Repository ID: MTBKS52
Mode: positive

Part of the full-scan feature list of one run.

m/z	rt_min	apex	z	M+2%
781.896	1.51	1.1e1	-	-
112.008	1.51	9.1e0	-	-
442.974	1.52	3.9e1	-	-
287.978	1.52	3.2e1	-	-
335.940	1.52	3.1e1	-	-
143.961	1.52	1.3e1	-	-
263.958	1.53	4.1e1	-	-
175.022	1.53	2.3e1	-	-
431.944	1.53	1.9e1	-	-
451.993	1.53	1.3e1	-	-
115.038	1.53	9.1e0	-	-
229.157	1.54	4.9e1	-	-
201.957	1.54	3.3e1	-	-
348.067	1.54	2.7e1	-	-
346.128	1.56	2.1e1	-	-
148.061	1.57	1.0e1	-	-
130.050	1.59	3.2e1	-	-
129.022	1.59	2.9e1	-	-
128.952	1.61	3.4e1	-	-
229.157	1.62	1.5e1	-	-
113.964	1.63	3.4e1	-	-
170.081	1.64	1.4e1	-	-
143.963	1.67	1.8e1	-	-
129.017	1.67	1.8e1	-	-
114.973	1.67	1.5e1	-	-
292.138	1.69	2.6e1	-	-
143.955	1.69	1.9e1	-	-
112.956	1.70	1.1e1	-	-
202.959	1.70	1.1e1	-	-
261.073	1.71	1.1e1	-	-
128.954	1.72	3.0e1	-	-
182.084	1.72	2.5e1	-	-
117.937	1.73	2.0e1	-	-
323.076	1.73	1.0e1	-	-
102.092	1.73	1.0e1	-	-
121.067	1.78	2.2e1	-	-
229.033	1.78	1.0e1	-	-
145.931	1.81	1.6e1	-	-
538.122	1.83	2.9e1	-	-
514.130	1.84	4.8e1	-	-
158.002	1.84	9.1e0	-	-
657.185	1.84	9.1e0	-	-
143.961	1.85	1.5e1	-	-
102.089	1.85	8.1e0	-	-
186.956	1.86	2.4e1	-	-
229.153	1.87	4.3e1	-	-
205.034	1.87	3.6e1	-	-
231.039	1.89	9.1e0	-	-
261.054	1.89	2.3e1	-	-
357.073	1.89	1.6e1	-	-
668.066	1.89	1.4e1	-	-
539.130	1.89	1.1e1	-	-
298.567	1.90	4.8e1	2	-
309.092	1.90	1.6e1	-	-
159.031	1.90	1.4e1	-	-
269.162	1.91	3.6e1	-	-
241.155	1.91	3.4e1	-	-
289.971	1.91	3.1e1	-	-
152.056	1.91	2.8e1	-	-
219.133	1.91	2.5e1	-	-
199.937	1.91	1.2e1	-	-
148.057	1.91	9.1e0	-	-
259.044	1.92	3.6e1	-	-
247.132	1.92	3.1e1	-	-
450.207	1.92	1.3e1	-	-
169.015	1.95	4.3e1	-	-
205.040	1.95	3.3e1	-	-
112.956	1.95	1.2e1	-	-
121.065	2.00	2.4e1	-	-
636.110	2.00	8.1e0	-	-
186.959	2.01	1.7e1	-	-
311.121	2.03	1.3e1	-	-
288.198	2.05	1.6e1	-	-
116.070	2.06	1.7e1	-	-
385.256	2.06	1.1e1	-	-
186.961	2.11	2.7e1	-	-
112.961	2.11	1.7e1	-	-
114.973	2.11	1.4e1	-	-
114.969	2.15	1.1e1	-	-
102.094	2.15	9.1e0	-	-
307.077	2.16	1.6e1	-	-
128.953	2.18	4.1e1	-	-
114.975	2.21	1.1e1	-	-
203.082	2.22	2.9e1	-	-
568.135	2.22	3.2e1	-	-
481.109	2.22	2.5e1	-	-
111.987	2.23	1.5e1	-	-
145.932	2.23	1.3e1	-	-
173.071	2.25	8.1e0	-	-
111.024	2.26	1.7e1	-	-
132.102	2.27	1.2e1	-	-
102.015	2.27	9.1e0	-	-
143.959	2.28	1.3e1	-	-
115.963	2.30	1.1e1	-	-
538.124	2.33	5.0e1	-	-
156.969	2.33	9.1e0	-	-
114.972	2.36	1.3e1	-	-
283.131	2.37	3.2e1	-	-
325.100	2.38	1.6e1	-	-
111.019	2.41	2.1e1	-	-
